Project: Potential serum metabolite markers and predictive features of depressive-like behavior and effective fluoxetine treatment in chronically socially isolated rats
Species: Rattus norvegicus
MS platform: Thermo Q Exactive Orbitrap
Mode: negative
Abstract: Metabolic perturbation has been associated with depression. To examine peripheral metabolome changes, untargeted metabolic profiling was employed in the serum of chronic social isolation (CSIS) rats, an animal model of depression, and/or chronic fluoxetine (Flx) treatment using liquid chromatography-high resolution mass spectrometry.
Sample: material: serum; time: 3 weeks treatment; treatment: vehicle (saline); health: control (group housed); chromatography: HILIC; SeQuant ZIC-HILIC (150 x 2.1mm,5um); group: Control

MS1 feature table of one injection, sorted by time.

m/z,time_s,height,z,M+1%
243.0641,171,3.0e5,-,-
202.0728,171,1.9e5,-,-
398.1011,171,1.6e5,-,-
253.0927,171,1.5e5,-,-
614.3549,171,1.3e5,-,-
234.0622,171,8.8e4,-,-
203.0569,171,8.1e4,-,-
168.0675,171,6.9e4,-,-
219.0689,171,5.8e4,-,-
135.0311,171,4.3e4,-,-
157.8729,171,4.1e4,-,-
209.0495,171,3.1e4,-,-
174.0569,171,1.8e4,-,-
117.9301,171,1.7e4,-,-
680.4020,174,4.2e5,1,43
708.4335,174,3.4e5,1,48
254.0130,174,3.1e5,-,-
347.1169,174,2.4e5,1,19
164.0131,174,2.0e5,-,-
200.0208,174,1.4e5,-,-
825.3742,174,1.3e5,-,-
247.0282,174,1.3e5,-,-
494.2581,174,9.2e4,-,-
549.3429,174,8.1e4,-,-
853.4058,174,7.9e4,-,-
255.9922,174,7.0e4,-,-
166.0100,174,6.9e4,-,-
736.4656,174,5.1e4,-,-
292.1223,174,4.9e4,-,-
120.0468,174,3.3e4,-,-
164.8919,174,2.6e4,-,-
303.1084,174,2.3e4,-,-
290.8737,174,1.9e4,-,-
84.9517,177,5.3e5,-,-
134.0386,177,4.4e5,1,9
163.0411,177,3.5e5,1,10
208.0655,177,2.9e5,-,-
133.0307,177,2.5e5,-,-
464.3015,177,2.4e5,1,19
484.0010,177,2.3e5,-,-
456.0607,177,2.0e5,-,-
178.0280,177,1.8e5,-,-
523.3273,177,9.0e4,-,-
108.0468,177,8.3e4,-,-
426.0500,177,8.2e4,-,-
191.0317,177,5.8e4,-,-
263.0917,177,5.0e4,-,-
68.2532,177,4.7e4,-,-
293.0777,177,4.3e4,-,-
149.0618,177,4.3e4,-,-
352.0128,177,3.8e4,-,-
231.0625,177,2.9e4,-,-
268.9630,177,2.2e4,-,-
187.0984,177,2.1e4,-,-
196.0235,177,1.8e4,-,-
233.0128,181,3.5e5,-,-
179.0028,181,3.4e5,-,-
187.0256,181,3.0e5,-,-
86.0002,181,2.9e5,-,-
279.0597,181,2.3e5,1,15
162.0571,181,2.0e5,-,-
227.9611,181,1.6e5,-,-
129.0337,181,1.1e5,-,-
258.0081,181,1.1e5,-,-
188.0572,181,7.8e4,-,-
134.8664,181,7.2e4,-,-
327.1083,181,6.5e4,-,-
162.0499,181,6.1e4,-,-
128.0754,181,5.5e4,-,-
143.0362,181,5.3e4,-,-
96.9611,181,5.0e4,-,-
153.0204,181,4.3e4,-,-
278.0992,181,3.8e4,-,-
235.0827,181,3.7e4,-,-
232.0829,181,3.5e4,-,-
173.0939,181,3.3e4,-,-
305.1239,181,2.5e4,-,-
128.0536,181,2.4e4,-,-
174.0417,181,2.1e4,-,-
199.0081,181,2.1e4,-,-
164.0519,184,2.9e5,-,-
363.1661,184,1.7e5,-,-
190.0729,184,1.3e5,-,-
254.0494,184,1.3e5,-,-
132.8690,184,1.1e5,-,-
237.0443,184,8.0e4,-,-
373.1504,184,7.6e4,-,-
218.0674,184,7.3e4,-,-
246.0983,184,6.3e4,-,-
162.0406,184,5.0e4,-,-
194.0134,184,5.0e4,-,-
144.0466,184,5.0e4,-,-
556.2991,184,4.8e4,-,-
136.8642,184,3.8e4,-,-
362.0010,184,3.5e4,-,-
133.0470,184,2.6e4,-,-
291.9363,184,2.2e4,-,-
333.1193,184,1.7e4,-,-
103.0048,187,4.5e5,-,-
91.0044,187,4.2e5,-,-
147.0311,187,3.9e5,-,-
197.0132,187,1.9e5,-,-
173.0100,187,1.8e5,-,-
197.8086,187,1.7e5,-,-
486.0168,187,1.7e5,-,-
201.0888,187,1.6e5,-,-
230.0130,187,1.6e5,-,-
188.9504,187,1.3e5,-,-
89.0479,187,1.3e5,-,-
195.8116,187,1.1e5,-,-
115.9221,187,8.5e4,-,-
248.0777,187,8.0e4,-,-
240.0337,187,7.8e4,-,-
199.8057,187,7.4e4,-,-
243.9680,187,6.5e4,-,-
335.1711,187,5.8e4,-,-
185.9946,187,5.3e4,-,-
213.0136,187,5.0e4,-,-
228.9847,187,4.5e4,-,-
150.9989,187,4.3e4,-,-
122.0261,187,2.3e4,-,-
198.0237,187,2.3e4,-,-
122.0010,187,2.2e4,-,-
118.0061,187,1.9e4,-,-
217.0529,190,5.6e5,-,-
414.0961,190,3.8e5,1,19
228.0341,190,1.7e5,-,-
247.0630,190,7.3e4,-,-
111.0102,190,4.7e4,-,-
239.0777,190,3.8e4,-,-
261.0879,190,3.7e4,-,-
428.0655,190,3.3e4,-,-
162.8402,190,3.1e4,-,-
160.8431,190,3.1e4,-,-
270.0594,190,3.0e4,-,-
331.0127,190,2.8e4,-,-
180.9823,190,2.0e4,-,-
111.0214,190,1.7e4,-,-
94.0056,190,1.3e4,-,-
133.9930,193,2.0e5,-,-
513.0139,193,1.2e5,-,-
491.0324,193,1.1e5,-,-
266.9944,193,9.6e4,-,-
508.0585,193,5.4e4,-,-
89.0363,193,3.9e4,-,-
61.2542,193,1.6e4,-,-
206.0464,197,4.8e5,1,11
119.0515,197,1.3e5,-,-
121.0672,197,7.8e4,-,-
287.0230,197,7.2e4,-,-
489.0166,197,6.4e4,-,-
510.9981,197,5.3e4,-,-
112.9730,200,6.0e4,-,-
281.0891,200,5.6e4,-,-
316.7390,203,2.0e5,-,-
246.9474,203,1.6e5,-,-
333.0747,203,7.7e4,-,-
218.0562,203,4.7e4,-,-
63.9921,203,3.1e4,-,-
116.9085,206,4.2e5,-,-
118.9055,206,4.1e5,-,-
115.0048,206,4.1e5,-,-
649.4316,206,7.6e4,-,-
373.1506,206,7.4e4,-,-
231.9320,206,6.5e4,-,-
128.9343,210,5.3e5,-,-
229.0391,210,5.1e5,-,-
333.0076,210,4.9e5,-,-
181.0516,210,4.5e5,-,-
145.0518,210,4.3e5,-,-
152.0126,210,3.9e5,-,-
323.0592,210,3.8e5,-,-
89.0213,210,3.7e5,-,-
149.0465,210,3.7e5,-,-
257.0780,210,3.5e5,-,-
164.0519,210,3.1e5,1,20
134.0504,210,3.0e5,-,-
72.9932,210,2.8e5,-,-
345.1553,210,2.8e5,-,-
496.2734,210,2.3e5,-,-
89.0478,210,2.1e5,-,-
83.0255,210,2.0e5,-,-
164.0363,210,1.9e5,-,-
303.0832,210,1.8e5,-,-
165.0236,210,1.7e5,-,-
403.1970,210,1.6e5,-,-
120.9025,210,1.6e5,-,-
159.0673,210,1.5e5,-,-
113.0259,210,1.4e5,-,-
108.0230,210,1.3e5,-,-
200.0573,210,1.3e5,-,-
89.0351,210,1.1e5,-,-
203.0025,210,1.1e5,-,-
311.1682,210,1.1e5,-,-
393.1593,210,1.1e5,-,-
105.0205,210,9.9e4,-,-
79.9552,210,7.5e4,-,-
198.0235,210,7.2e4,-,-
138.0209,210,6.9e4,-,-
125.9302,210,6.1e4,-,-
